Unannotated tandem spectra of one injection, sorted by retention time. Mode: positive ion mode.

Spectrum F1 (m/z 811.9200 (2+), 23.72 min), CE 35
over 50% | 737.503
15 to 50% | 666.628, 680.154, 680.948, 736.779, 788.870, 1166.534
4 to 15% | 723.593, 794.144, 1165.676

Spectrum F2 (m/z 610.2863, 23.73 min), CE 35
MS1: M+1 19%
over 50% | 398.253, 449.235
15 to 50% | 397.253, 448.252, 578.200
4 to 15% | 195.100, 365.248, 366.241, 369.206, 437.177

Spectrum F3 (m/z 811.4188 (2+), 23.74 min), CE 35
over 50% | 736.939
15 to 50% | 680.236, 788.524
4 to 15% | 666.429, 681.034, 722.764, 723.366, 793.716, 1165.547, 1222.543

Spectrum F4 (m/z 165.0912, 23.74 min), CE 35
over 50% | 150.054
15 to 50% | 133.036
4 to 15% | 105.127, 135.121

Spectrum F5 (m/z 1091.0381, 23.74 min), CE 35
over 50% | 1026.600, 1072.959
15 to 50% | 510.352, 700.408, 746.539, 782.667, 845.390, 860.773, 1012.535, 1035.567

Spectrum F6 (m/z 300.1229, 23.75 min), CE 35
over 50% | 147.012
4 to 15% | 163.053

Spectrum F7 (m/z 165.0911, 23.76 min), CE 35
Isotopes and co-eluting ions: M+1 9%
over 50% | 150.096
15 to 50% | 133.097
4 to 15% | 105.146, 135.092

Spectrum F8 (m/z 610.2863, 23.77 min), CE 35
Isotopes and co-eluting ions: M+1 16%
over 50% | 398.338, 449.211
15 to 50% | 397.245, 448.234, 578.388
4 to 15% | 195.084, 366.216, 369.248, 437.240, 577.767

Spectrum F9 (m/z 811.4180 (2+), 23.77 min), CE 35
over 50% | 680.377, 736.916
15 to 50% | 788.512
4 to 15% | 666.237, 723.008, 737.922, 793.611, 1066.482, 1164.504, 1165.508

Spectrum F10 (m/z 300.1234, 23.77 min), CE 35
over 50% | 147.081
4 to 15% | 163.029

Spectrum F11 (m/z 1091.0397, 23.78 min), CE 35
over 50% | 1064.466, 1065.938
15 to 50% | 567.536, 604.979, 745.101, 820.593, 945.563, 966.946, 1011.864, 1055.189

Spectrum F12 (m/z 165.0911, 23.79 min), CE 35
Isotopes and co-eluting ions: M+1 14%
over 50% | 150.079
15 to 50% | 133.034

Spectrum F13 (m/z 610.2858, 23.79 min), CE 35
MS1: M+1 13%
over 50% | 398.279, 449.234
15 to 50% | 397.257, 448.235, 578.195
4 to 15% | 195.170, 366.297, 369.256, 436.241, 437.191

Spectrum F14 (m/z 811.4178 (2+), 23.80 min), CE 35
over 50% | 736.933
15 to 50% | 680.255, 788.541
4 to 15% | 666.544, 680.991, 723.137, 793.694, 1164.575, 1165.556, 1222.501

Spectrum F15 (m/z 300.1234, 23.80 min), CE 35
over 50% | 147.059
4 to 15% | 163.095

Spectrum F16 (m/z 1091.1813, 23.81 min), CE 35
over 50% | 1023.735, 1042.841
15 to 50% | 700.198, 767.596, 869.248, 943.806, 1026.745, 1038.267, 1062.467, 1072.553

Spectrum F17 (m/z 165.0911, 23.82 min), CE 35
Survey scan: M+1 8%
over 50% | 150.071
15 to 50% | 133.133
4 to 15% | 135.134

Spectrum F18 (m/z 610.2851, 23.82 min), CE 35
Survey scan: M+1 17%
over 50% | 398.263, 449.237
15 to 50% | 397.223, 448.223, 578.230
4 to 15% | 195.057, 236.200, 366.339, 369.295, 437.359

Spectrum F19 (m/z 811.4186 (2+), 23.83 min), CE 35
over 50% | 680.212, 736.764
15 to 50% | 722.844, 737.479, 788.439, 1165.520
4 to 15% | 666.203, 680.976, 793.772, 1222.620

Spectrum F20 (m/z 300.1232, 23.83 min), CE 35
over 50% | 147.048
4 to 15% | 163.049

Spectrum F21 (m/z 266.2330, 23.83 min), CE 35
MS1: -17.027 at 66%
over 50% | 202.006, 237.966
15 to 50% | 222.216, 249.154, 258.268
4 to 15% | 166.093, 167.088, 223.232, 248.263, 250.917

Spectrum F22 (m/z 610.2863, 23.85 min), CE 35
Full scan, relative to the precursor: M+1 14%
over 50% | 398.227, 449.194
15 to 50% | 397.221, 448.170, 578.400
4 to 15% | 195.103, 365.268, 366.282, 369.292, 437.238

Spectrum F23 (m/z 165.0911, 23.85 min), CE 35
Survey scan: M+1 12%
over 50% | 150.083
15 to 50% | 133.114

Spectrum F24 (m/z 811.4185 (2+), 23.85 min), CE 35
over 50% | 736.930
15 to 50% | 680.222, 1165.507
4 to 15% | 666.175, 680.980, 722.752, 788.307, 793.668, 1066.503, 1164.475

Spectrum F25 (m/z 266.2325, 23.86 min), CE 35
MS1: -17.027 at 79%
over 50% | 201.987, 238.067
15 to 50% | 222.169, 249.199, 258.290
4 to 15% | 166.119, 174.090, 203.070, 239.136, 248.300

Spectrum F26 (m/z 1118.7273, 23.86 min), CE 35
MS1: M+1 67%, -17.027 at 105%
over 50% | 1017.790, 1061.033, 1085.135
15 to 50% | 485.393, 588.704, 805.838, 820.251, 956.552, 1082.507, 1100.124

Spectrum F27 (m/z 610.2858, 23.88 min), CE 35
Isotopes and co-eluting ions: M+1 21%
over 50% | 398.223, 449.271
15 to 50% | 366.303, 397.187, 448.240, 578.232
4 to 15% | 195.062, 368.404, 369.306, 437.158

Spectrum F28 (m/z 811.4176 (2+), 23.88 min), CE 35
over 50% | 736.836
15 to 50% | 680.253, 737.520, 788.292
4 to 15% | 666.200, 680.950, 722.809, 793.593, 1066.441, 1165.506

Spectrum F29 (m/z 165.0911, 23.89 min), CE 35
over 50% | 150.064
15 to 50% | 133.069
4 to 15% | 105.101, 135.133

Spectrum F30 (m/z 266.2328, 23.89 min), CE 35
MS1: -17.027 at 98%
over 50% | 201.980, 237.982
15 to 50% | 222.147, 258.260
4 to 15% | 166.032, 167.144, 174.081, 223.172, 248.089, 249.020

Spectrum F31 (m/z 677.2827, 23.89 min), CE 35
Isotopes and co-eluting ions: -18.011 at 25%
over 50% | 659.233
15 to 50% | 432.296, 627.089, 641.244
4 to 15% | 321.167, 498.666, 515.368, 520.202, 542.330, 660.216

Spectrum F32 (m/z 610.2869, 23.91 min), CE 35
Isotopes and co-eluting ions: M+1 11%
over 50% | 398.220, 449.172
15 to 50% | 397.231, 448.184, 578.259
4 to 15% | 195.096, 366.286, 369.267, 436.128, 437.167

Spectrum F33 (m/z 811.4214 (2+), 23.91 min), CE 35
over 50% | 680.221, 736.773
15 to 50% | 722.991, 737.568, 788.557, 1165.507
4 to 15% | 666.228, 681.002, 794.149, 1164.493

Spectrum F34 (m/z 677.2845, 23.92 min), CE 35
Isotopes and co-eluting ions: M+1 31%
over 50% | 645.211, 659.251
15 to 50% | 409.115, 457.197, 536.081, 640.694, 641.358
4 to 15% | 221.231, 316.336, 399.172

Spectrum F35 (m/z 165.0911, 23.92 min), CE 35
over 50% | 150.082
15 to 50% | 133.134
4 to 15% | 105.106

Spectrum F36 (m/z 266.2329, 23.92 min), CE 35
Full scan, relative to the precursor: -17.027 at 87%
over 50% | 202.098, 237.985, 257.998
15 to 50% | 222.220
4 to 15% | 166.095, 167.012, 173.970, 248.061, 249.087, 251.187

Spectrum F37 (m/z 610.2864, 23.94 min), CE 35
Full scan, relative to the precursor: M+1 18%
over 50% | 398.340, 448.355, 449.282
15 to 50% | 195.094, 397.275, 578.339
4 to 15% | 366.238, 369.189, 436.348, 437.209

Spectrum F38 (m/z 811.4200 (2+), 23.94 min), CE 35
over 50% | 736.908
15 to 50% | 680.252
4 to 15% | 666.230, 680.953, 722.996, 788.357, 1066.573, 1164.505, 1165.470, 1222.584

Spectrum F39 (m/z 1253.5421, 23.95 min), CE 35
over 50% | 1123.885, 1169.914
15 to 50% | 756.629, 772.069, 785.810, 1008.115, 1009.331, 1073.563, 1186.649, 1224.231

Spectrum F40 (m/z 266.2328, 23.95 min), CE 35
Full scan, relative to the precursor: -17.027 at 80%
over 50% | 237.931, 257.889
15 to 50% | 202.024, 249.110
4 to 15% | 165.961, 222.132, 223.177, 239.209, 248.055, 250.948

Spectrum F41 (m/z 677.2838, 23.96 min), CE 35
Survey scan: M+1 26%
over 50% | 659.168
15 to 50% | 623.406, 627.279, 636.761, 645.373
4 to 15% | 287.011, 427.521, 515.230, 596.587, 641.095

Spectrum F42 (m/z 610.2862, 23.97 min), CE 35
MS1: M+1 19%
over 50% | 398.299, 449.338
15 to 50% | 397.269, 448.236, 578.270
4 to 15% | 195.059, 365.256, 366.310, 369.285, 437.293

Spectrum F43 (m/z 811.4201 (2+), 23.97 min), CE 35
over 50% | 680.256, 736.785
15 to 50% | 737.490, 788.336, 1165.571
4 to 15% | 666.484, 681.004, 723.237, 793.597, 1164.606

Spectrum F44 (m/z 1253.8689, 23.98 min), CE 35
over 50% | 1170.372, 1193.628, 1225.276
15 to 50% | 621.383, 829.480, 900.757, 1099.727, 1121.999, 1178.003, 1218.011

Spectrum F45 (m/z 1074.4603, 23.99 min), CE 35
over 50% | 582.279, 912.367, 942.377
15 to 50% | 456.214, 467.242, 584.462, 731.100, 876.248, 986.529, 1038.136

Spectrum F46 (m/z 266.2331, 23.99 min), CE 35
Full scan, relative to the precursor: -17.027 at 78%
over 50% | 237.933
15 to 50% | 201.950, 222.107, 249.132
4 to 15% | 166.035, 167.064, 174.057, 223.179, 225.189, 239.031

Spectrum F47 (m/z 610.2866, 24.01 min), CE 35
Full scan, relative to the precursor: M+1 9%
over 50% | 398.252, 449.196
15 to 50% | 397.269, 448.206, 578.353
4 to 15% | 195.102, 366.274, 369.240, 436.189, 437.204

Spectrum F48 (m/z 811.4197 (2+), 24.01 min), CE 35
over 50% | 680.464, 737.104
15 to 50% | 736.426, 788.532, 1165.531
4 to 15% | 666.165, 679.827, 723.066, 793.689, 1222.506

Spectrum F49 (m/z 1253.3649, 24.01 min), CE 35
over 50% | 1170.230, 1188.996
15 to 50% | 571.635, 597.848, 763.631, 1026.024, 1089.505, 1172.568, 1221.389, 1235.613

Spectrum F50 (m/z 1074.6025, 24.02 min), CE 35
over 50% | 894.470, 1019.302, 1049.630
15 to 50% | 746.207, 869.964, 942.498, 1005.868, 1008.489, 1028.193, 1056.664

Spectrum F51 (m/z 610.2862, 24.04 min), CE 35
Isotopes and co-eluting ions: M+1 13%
over 50% | 397.238, 398.191, 448.185, 449.171
15 to 50% | 195.054, 437.187, 578.264
4 to 15% | 236.119, 366.326, 436.106

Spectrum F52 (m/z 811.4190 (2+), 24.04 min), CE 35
over 50% | 736.931
15 to 50% | 680.271, 788.476, 1165.477
4 to 15% | 666.221, 681.007, 722.779, 793.677, 1066.486, 1222.500

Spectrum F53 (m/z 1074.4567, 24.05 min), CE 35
over 50% | 600.073, 894.259, 944.467, 970.694, 983.603
15 to 50% | 619.493, 747.307, 806.347, 880.441, 951.334

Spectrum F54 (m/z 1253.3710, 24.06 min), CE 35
over 50% | 1188.511
15 to 50% | 1142.015, 1224.363
4 to 15% | 615.402, 741.590, 783.403, 1158.219, 1175.090, 1227.881, 1236.271

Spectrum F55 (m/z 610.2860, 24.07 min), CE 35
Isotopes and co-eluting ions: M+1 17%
over 50% | 398.271, 449.257
15 to 50% | 195.092, 397.286, 448.228, 578.249
4 to 15% | 365.252, 366.229, 369.206, 437.172

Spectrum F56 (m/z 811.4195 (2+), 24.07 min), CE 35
over 50% | 736.761
15 to 50% | 680.242, 737.467, 788.322, 1165.552
4 to 15% | 666.196, 681.011, 722.870, 728.054, 1066.577

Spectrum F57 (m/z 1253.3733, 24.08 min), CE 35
over 50% | 1169.621, 1227.111
15 to 50% | 929.557, 1015.805, 1057.666, 1191.832, 1193.477, 1195.526, 1207.768, 1229.128

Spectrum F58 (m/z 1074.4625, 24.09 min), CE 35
over 50% | 514.270, 570.200, 669.982, 701.631, 864.457, 1038.318, 1056.165
15 to 50% | 456.233, 762.211, 941.917

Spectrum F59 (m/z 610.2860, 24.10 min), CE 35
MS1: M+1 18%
over 50% | 398.227, 448.195, 449.223
15 to 50% | 366.245, 397.219, 578.235
4 to 15% | 195.067, 236.127, 369.267, 437.291

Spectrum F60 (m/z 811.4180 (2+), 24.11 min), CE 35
over 50% | 736.786
15 to 50% | 680.237, 681.041, 737.497, 788.325, 1165.543
4 to 15% | 666.287, 722.792, 788.984, 1164.764

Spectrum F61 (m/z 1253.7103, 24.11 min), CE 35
over 50% | 1188.547
15 to 50% | 949.929, 1102.972, 1170.053, 1170.682, 1185.661, 1195.920, 1227.541
4 to 15% | 643.190, 721.663

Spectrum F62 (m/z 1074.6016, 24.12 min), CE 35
over 50% | 438.217, 456.321, 942.078
15 to 50% | 600.417, 614.368, 744.443, 912.139, 943.287, 944.883, 1056.611

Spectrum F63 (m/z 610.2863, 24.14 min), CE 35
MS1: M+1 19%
over 50% | 397.251, 398.284, 449.195
15 to 50% | 448.198, 578.341
4 to 15% | 195.171, 236.149, 366.347, 369.307, 437.247

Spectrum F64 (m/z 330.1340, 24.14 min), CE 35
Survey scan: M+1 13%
over 50% | 177.099
4 to 15% | 145.065

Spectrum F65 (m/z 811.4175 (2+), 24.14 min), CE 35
over 50% | 736.769
15 to 50% | 666.208, 680.214, 680.979, 722.925, 737.464, 788.363
4 to 15% | 793.706, 1164.628, 1165.570

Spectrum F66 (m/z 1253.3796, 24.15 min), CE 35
over 50% | 1188.455, 1234.346
15 to 50% | 776.152, 781.254, 949.275, 1169.967
4 to 15% | 453.616, 721.223, 993.331, 1030.556

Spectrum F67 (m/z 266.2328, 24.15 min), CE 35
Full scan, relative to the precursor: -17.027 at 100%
over 50% | 202.096, 238.105, 257.977
15 to 50% | 222.073
4 to 15% | 166.070, 167.005, 174.090, 223.200, 239.153, 248.187

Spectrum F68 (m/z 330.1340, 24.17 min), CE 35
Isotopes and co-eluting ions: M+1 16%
over 50% | 177.058
4 to 15% | 145.041

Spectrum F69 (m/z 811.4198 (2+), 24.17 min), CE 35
over 50% | 736.924
15 to 50% | 680.228, 788.556, 1165.581
4 to 15% | 666.356, 680.984, 723.038, 794.093, 1066.446, 1164.514

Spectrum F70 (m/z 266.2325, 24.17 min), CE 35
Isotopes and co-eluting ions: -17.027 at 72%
over 50% | 202.130, 238.053, 258.258
15 to 50% | 222.196
4 to 15% | 166.121, 167.105, 174.063, 194.986, 202.951, 249.278

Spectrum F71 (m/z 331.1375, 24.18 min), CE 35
over 50% | 177.089, 178.062
4 to 15% | 145.014, 146.056

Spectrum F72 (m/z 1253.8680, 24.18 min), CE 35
over 50% | 1169.845, 1188.593
15 to 50% | 1112.879, 1170.840, 1224.185
4 to 15% | 595.527, 759.003, 1122.516, 1125.355, 1198.175

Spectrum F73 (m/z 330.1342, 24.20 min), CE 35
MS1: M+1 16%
over 50% | 177.072
4 to 15% | 145.104

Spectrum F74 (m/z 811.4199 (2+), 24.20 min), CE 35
over 50% | 680.209, 736.784
15 to 50% | 666.463, 737.560, 788.501, 1165.556
4 to 15% | 680.974, 722.803, 793.635, 1066.486

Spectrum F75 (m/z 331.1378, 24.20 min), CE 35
over 50% | 177.059, 178.093
4 to 15% | 145.078, 146.061

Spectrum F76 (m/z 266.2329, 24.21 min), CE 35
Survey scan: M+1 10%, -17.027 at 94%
over 50% | 238.011, 249.198, 257.900
15 to 50% | 202.050, 222.183
4 to 15% | 166.168, 174.041, 195.086, 223.222, 251.142

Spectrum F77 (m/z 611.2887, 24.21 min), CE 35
over 50% | 398.252, 399.275, 449.229, 450.238, 593.278
15 to 50% | 397.239, 448.283, 579.292
4 to 15% | 195.211, 438.231

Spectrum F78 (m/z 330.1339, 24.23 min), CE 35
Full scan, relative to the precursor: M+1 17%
over 50% | 177.073
4 to 15% | 145.016

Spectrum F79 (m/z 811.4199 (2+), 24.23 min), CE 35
over 50% | 736.769
15 to 50% | 680.196, 737.480, 788.323, 1165.506
4 to 15% | 666.239, 680.845, 722.830, 794.061, 1164.470

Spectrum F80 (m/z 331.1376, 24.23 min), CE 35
over 50% | 177.095, 178.099
4 to 15% | 145.072, 146.074

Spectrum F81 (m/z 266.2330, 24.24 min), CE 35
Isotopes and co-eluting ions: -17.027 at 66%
over 50% | 202.059, 238.031, 258.042
15 to 50% | 166.037, 222.135, 249.104
4 to 15% | 167.069, 173.983, 223.122, 239.064

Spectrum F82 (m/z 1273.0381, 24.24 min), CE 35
over 50% | 818.785, 1189.101, 1210.949, 1243.143
15 to 50% | 856.549, 1060.442, 1071.746
4 to 15% | 801.543, 1027.506, 1227.899

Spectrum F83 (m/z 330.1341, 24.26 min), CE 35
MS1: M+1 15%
over 50% | 177.026
4 to 15% | 145.067

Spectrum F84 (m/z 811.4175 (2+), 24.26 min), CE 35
over 50% | 736.775
15 to 50% | 680.256, 680.992, 737.430, 788.708
4 to 15% | 666.500, 722.853, 793.771, 1164.506, 1165.518

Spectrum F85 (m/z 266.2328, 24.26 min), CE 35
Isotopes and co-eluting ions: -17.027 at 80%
over 50% | 202.055, 238.048
15 to 50% | 222.242, 258.300
4 to 15% | 166.121, 167.071, 174.089, 203.056, 223.193, 249.162

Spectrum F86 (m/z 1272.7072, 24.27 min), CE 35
over 50% | 1097.701
15 to 50% | 786.393, 788.585, 942.281, 951.713, 1050.576, 1156.570
4 to 15% | 914.527, 1055.535, 1224.374

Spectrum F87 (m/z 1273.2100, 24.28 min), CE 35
over 50% | 1212.904, 1227.150
15 to 50% | 1160.742, 1179.426, 1186.744, 1189.261, 1190.256, 1208.810, 1253.865
4 to 15% | 715.513

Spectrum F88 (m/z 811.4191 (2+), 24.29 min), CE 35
over 50% | 736.761
15 to 50% | 680.213, 680.993, 737.480, 788.312, 1165.516
4 to 15% | 666.244, 722.702, 1066.420, 1164.487

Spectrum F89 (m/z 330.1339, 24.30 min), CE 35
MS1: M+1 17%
over 50% | 177.073
4 to 15% | 145.115

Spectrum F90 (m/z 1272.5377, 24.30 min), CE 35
over 50% | 503.540, 786.024, 836.063, 903.818, 1156.256, 1188.897
15 to 50% | 979.914, 1080.525, 1089.769, 1102.378

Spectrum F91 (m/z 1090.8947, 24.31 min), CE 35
over 50% | 1065.784
15 to 50% | 619.012, 666.930, 1005.299, 1072.676
4 to 15% | 724.453, 732.140, 783.624, 928.539, 929.586

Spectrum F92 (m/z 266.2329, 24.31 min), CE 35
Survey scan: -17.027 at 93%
over 50% | 202.025, 237.943
15 to 50% | 222.060, 249.161, 258.294
4 to 15% | 166.142, 174.175, 203.146, 223.059, 248.293

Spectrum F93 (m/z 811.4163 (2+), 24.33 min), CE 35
over 50% | 680.551, 736.781
15 to 50% | 737.485, 788.587, 1165.514
4 to 15% | 666.404, 679.908, 722.802, 1164.617, 1222.497

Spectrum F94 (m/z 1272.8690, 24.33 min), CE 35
over 50% | 613.457, 686.200, 892.046, 950.345, 1101.651, 1121.110, 1122.547, 1229.985, 1245.651, 1254.616

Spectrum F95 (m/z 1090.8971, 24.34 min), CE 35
over 50% | 695.970, 748.517, 808.585, 935.030, 1028.845, 1062.440, 1072.522, 1073.383
15 to 50% | 760.518, 864.480

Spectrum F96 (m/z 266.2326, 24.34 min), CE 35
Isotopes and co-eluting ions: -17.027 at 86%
over 50% | 238.010, 257.943
15 to 50% | 202.020, 222.154, 249.121
4 to 15% | 138.083, 166.204, 174.025, 222.936, 239.032

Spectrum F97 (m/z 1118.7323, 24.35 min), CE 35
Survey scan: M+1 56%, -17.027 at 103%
over 50% | 788.758, 851.396, 1100.481
15 to 50% | 602.464, 648.196, 758.556, 964.917, 1002.525, 1056.635, 1082.301

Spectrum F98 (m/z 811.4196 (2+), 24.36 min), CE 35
over 50% | 680.242, 736.750
15 to 50% | 680.970, 737.445, 788.332, 1165.531
4 to 15% | 666.552, 722.787, 789.076, 1164.639

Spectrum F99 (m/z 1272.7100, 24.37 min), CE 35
over 50% | 1188.535
15 to 50% | 684.689, 748.564, 990.885, 1211.310, 1214.632, 1254.625
4 to 15% | 804.198, 1050.387, 1192.082

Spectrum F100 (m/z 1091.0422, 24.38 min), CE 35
over 50% | 504.040, 642.155, 928.464, 954.195, 1005.712, 1014.832, 1072.593
15 to 50% | 564.192, 565.080, 616.431

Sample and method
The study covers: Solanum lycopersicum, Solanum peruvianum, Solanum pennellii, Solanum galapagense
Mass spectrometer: LTQ-FT (Thermo Fisher Scientific)
Sample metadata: tissue: fruit; cultivar: LA0372; organism: Solanum peruvianum
Dataset: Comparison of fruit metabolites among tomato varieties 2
